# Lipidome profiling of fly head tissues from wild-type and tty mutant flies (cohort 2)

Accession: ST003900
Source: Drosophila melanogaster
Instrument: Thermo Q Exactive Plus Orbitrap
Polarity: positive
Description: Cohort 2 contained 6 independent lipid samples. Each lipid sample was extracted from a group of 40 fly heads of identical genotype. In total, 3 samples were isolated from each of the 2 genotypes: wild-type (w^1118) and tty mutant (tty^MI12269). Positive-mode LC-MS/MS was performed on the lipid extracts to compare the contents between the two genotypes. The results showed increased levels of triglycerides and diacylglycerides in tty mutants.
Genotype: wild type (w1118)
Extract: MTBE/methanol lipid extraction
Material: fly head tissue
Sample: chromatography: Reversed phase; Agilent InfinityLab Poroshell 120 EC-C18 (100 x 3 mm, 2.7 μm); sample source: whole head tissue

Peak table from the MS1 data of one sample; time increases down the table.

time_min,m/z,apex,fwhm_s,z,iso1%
14.06,707.406,5.6e5,11,-,-
14.07,1179.021,1.5e5,8,-,-
14.08,596.524,1.1e6,15,1,43
14.08,563.464,1.0e6,13,-,-
14.08,568.557,6.1e5,10,-,-
14.08,766.579,6.0e5,12,1,30
14.08,757.637,3.5e5,10,-,-
14.08,679.606,1.4e5,11,-,-
14.09,802.347,2.0e5,9,-,-
14.09,748.610,1.5e5,5,-,-
14.09,605.549,1.3e5,13,-,-
14.09,561.518,1.2e5,4,-,-
14.11,742.573,2.3e5,14,1,55
14.11,525.478,1.8e5,5,-,-
14.11,598.530,1.3e5,8,-,-
14.12,564.467,4.5e5,13,-,-
14.12,791.624,4.1e5,10,-,-
14.12,769.533,2.2e5,7,-,-
14.12,590.558,1.9e5,12,-,-
14.12,779.592,1.8e5,13,-,-
14.12,847.689,1.3e5,15,-,-
14.13,662.571,5.6e5,15,-,-
14.13,722.559,2.1e5,13,-,-
14.13,338.276,1.3e5,9,-,-
14.13,524.475,6.8e5,10,-,-
14.13,774.627,4.7e5,12,-,-
14.13,618.516,3.1e5,12,1,35
14.13,590.540,3.0e5,4,-,-
14.13,541.482,3.0e5,8,-,-
14.13,1179.970,2.5e5,9,1,98
14.13,577.443,2.0e5,9,-,-
14.13,579.438,1.2e5,9,-,-
14.14,655.469,1.0e6,11,-,-
14.14,769.553,9.3e5,13,-,-
14.14,653.654,3.6e5,13,-,-
14.14,560.515,3.4e5,12,-,-
14.14,1129.954,3.2e5,9,-,-
14.14,642.505,2.0e5,10,-,-
14.14,667.670,1.8e5,15,1,63
14.14,1153.953,1.2e5,6,1,90
14.14,731.198,1.2e5,12,-,-
14.15,589.554,5.6e5,12,-,-
14.15,1156.023,3.7e5,9,1,38
14.15,704.617,3.6e5,12,1,52
14.16,691.564,1.5e5,4,-,-
14.17,640.587,1.8e5,12,-,-
14.18,617.513,8.3e5,10,-,-
14.18,811.600,6.5e5,16,-,-
14.18,656.472,5.5e5,11,1,23
14.18,1155.022,4.7e5,9,-,-
14.18,637.548,4.5e5,12,-,-
14.18,768.529,3.6e5,15,-,-
14.18,668.618,3.2e5,12,-,-
14.18,1130.957,3.1e5,8,1,45
14.18,654.658,1.8e5,10,-,-
14.18,510.400,1.7e5,5,-,-
14.19,588.532,1.0e6,15,1,45
14.19,568.501,6.4e5,11,-,-
14.19,623.543,3.7e5,11,-,-
14.19,608.466,1.4e5,10,-,-
14.19,834.676,1.4e5,6,-,-
14.19,672.486,1.3e5,11,-,-
14.20,719.606,5.5e5,11,-,-
14.20,794.601,3.8e5,13,-,-
14.20,819.684,2.1e5,11,-,-
14.20,776.616,2.0e5,12,1,74
14.20,1169.949,2.0e5,2,-,-
14.20,592.566,1.7e5,11,-,-
14.21,774.537,6.7e5,20,-,-
14.21,655.606,4.9e5,12,1,20
14.21,718.294,4.4e5,12,1,40
14.21,902.719,1.7e5,10,1,89
14.21,569.504,1.5e5,9,-,-
14.22,612.556,1.1e6,12,1,60
14.22,719.576,1.5e5,15,-,-
14.22,907.675,1.3e5,10,1,82
14.22,686.504,1.3e5,20,-,-
14.22,628.530,1.2e5,7,-,-
14.23,377.320,9.4e5,17,-,-
14.23,720.610,3.4e5,13,-,-
14.24,654.602,9.1e5,12,-,-
14.24,587.533,6.8e5,9,-,-
14.24,622.540,6.1e5,13,-,-
14.24,606.457,5.4e5,10,1,24
14.24,794.566,4.5e5,16,1,66
14.24,572.524,4.2e5,12,1,50
14.24,775.541,3.5e5,18,1,19
14.24,795.606,2.0e5,17,-,-
14.24,1181.038,1.9e5,9,-,-
14.24,812.603,1.7e5,8,-,-
14.24,537.487,1.6e5,13,-,-
14.24,833.672,1.6e5,15,-,-
14.25,603.459,6.9e5,10,1,45
14.25,568.566,5.3e5,10,1,47
14.25,718.575,4.3e5,12,-,-
14.25,314.276,3.4e5,11,-,-
14.25,726.399,3.2e5,11,-,-
14.25,627.496,3.0e5,13,1,49
14.25,490.425,2.0e5,8,1,44
14.25,561.487,1.5e5,14,-,-
14.25,492.404,1.3e5,5,-,-
14.26,378.323,3.0e5,16,-,-
14.26,759.597,2.9e5,8,-,-
14.26,652.550,1.8e5,10,-,-
14.26,432.331,1.8e5,65,-,-
14.26,577.480,1.8e5,10,-,-
14.26,762.217,1.7e5,7,-,-
14.26,669.621,1.5e5,12,-,-
14.26,590.547,1.3e5,12,-,-
14.26,814.631,9.5e5,13,1,50
14.26,592.489,2.2e5,13,-,-
14.26,614.562,1.5e5,9,-,-
14.26,695.637,1.4e5,5,-,-
14.26,770.554,1.3e5,2,-,-
14.26,625.550,1.3e5,10,-,-
14.26,1195.965,1.3e5,8,-,-
14.27,593.513,6.0e5,12,1,52
14.27,700.252,3.1e5,12,-,-
14.27,671.482,2.2e5,9,-,-
14.27,626.525,2.2e5,9,-,-
14.27,577.510,2.0e5,11,-,-
14.27,666.603,1.6e5,12,-,-
14.27,1182.040,1.4e5,11,1,63
14.27,1184.996,1.4e5,8,-,-
14.27,802.630,1.3e5,9,-,-
14.27,728.639,1.3e5,14,-,-
14.27,767.442,1.2e5,8,-,-
14.28,565.566,2.4e5,11,-,-
14.28,668.582,1.9e5,11,1,54
14.28,698.501,1.4e5,8,-,-
14.30,706.574,5.1e5,13,-,-
14.30,574.555,4.0e5,12,-,-
14.30,581.569,1.3e5,11,-,-
14.30,645.449,1.2e5,8,-,-
14.31,698.254,7.9e5,11,1,62
14.31,680.618,7.4e5,11,-,-
14.31,748.620,1.9e5,15,1,48
14.31,651.566,1.4e5,13,1,56
14.31,566.569,1.3e5,7,-,-
14.32,744.587,4.5e5,11,1,61
14.32,694.597,2.2e5,12,1,71
14.32,701.252,1.3e5,7,-,-
14.32,576.506,9.0e5,12,-,-
14.32,619.529,3.1e5,11,-,-
14.32,1169.985,2.0e5,4,1,56
14.32,575.559,1.7e5,9,-,-
14.32,1177.029,1.5e5,5,-,-
14.32,653.553,1.2e5,5,-,-
14.32,1196.000,1.2e5,9,-,-
14.32,712.384,1.2e5,10,-,-
14.33,629.474,8.4e5,11,1,37
14.33,337.273,4.9e5,30,-,-
14.33,681.621,3.6e5,13,-,-
14.33,580.566,3.2e5,11,-,-
14.33,570.546,3.1e5,11,-,-
14.33,694.634,2.9e5,9,-,-
14.33,618.504,2.1e5,9,-,-
14.33,834.607,1.6e5,12,-,-
14.33,614.548,1.2e5,6,-,-
14.34,563.503,3.4e5,10,1,42
14.34,800.553,1.4e5,9,1,45
14.34,698.592,1.2e5,24,-,-
14.35,724.608,1.7e5,10,-,-
14.35,836.613,1.6e5,16,-,-
14.36,707.578,2.5e5,11,-,-
14.36,639.564,2.4e5,9,-,-
14.36,819.695,1.8e5,7,-,-
14.36,803.794,1.2e5,11,-,-
14.37,571.550,1.4e5,9,-,-
14.38,606.587,1.0e6,10,1,21
14.38,601.519,7.1e5,10,1,44
14.38,738.504,2.9e5,32,-,-
14.38,697.498,2.0e5,10,-,-
14.38,720.543,1.9e5,11,-,-
14.38,620.532,1.8e5,10,-,-
14.38,604.577,1.8e5,10,-,-
14.38,692.618,1.3e5,9,-,-
14.39,603.495,1.1e6,11,1,38
14.39,735.436,1.1e6,11,-,-
14.39,657.484,9.1e5,9,1,38
14.39,664.586,8.9e5,9,1,46
14.39,834.237,6.7e5,12,-,-
14.39,650.535,6.3e5,12,1,46
14.39,706.634,5.1e5,10,1,43
14.39,711.380,3.3e5,10,-,-
14.39,833.604,2.2e5,10,-,-
14.39,745.620,2.2e5,14,-,-
14.39,309.203,2.0e5,48,-,-
14.39,612.520,1.9e5,8,-,-
14.39,828.649,1.7e5,13,-,-
14.39,972.790,1.5e5,8,-,-
14.39,723.514,1.4e5,11,-,-
14.39,633.616,1.4e5,11,-,-
14.39,749.589,1.4e5,10,-,-
14.40,655.490,3.1e5,10,1,50
14.42,736.440,4.4e5,9,-,-
14.42,835.237,3.4e5,11,1,51
14.42,740.392,2.9e5,8,-,-
14.42,971.787,2.6e5,8,-,-
14.42,774.636,2.4e5,12,1,59
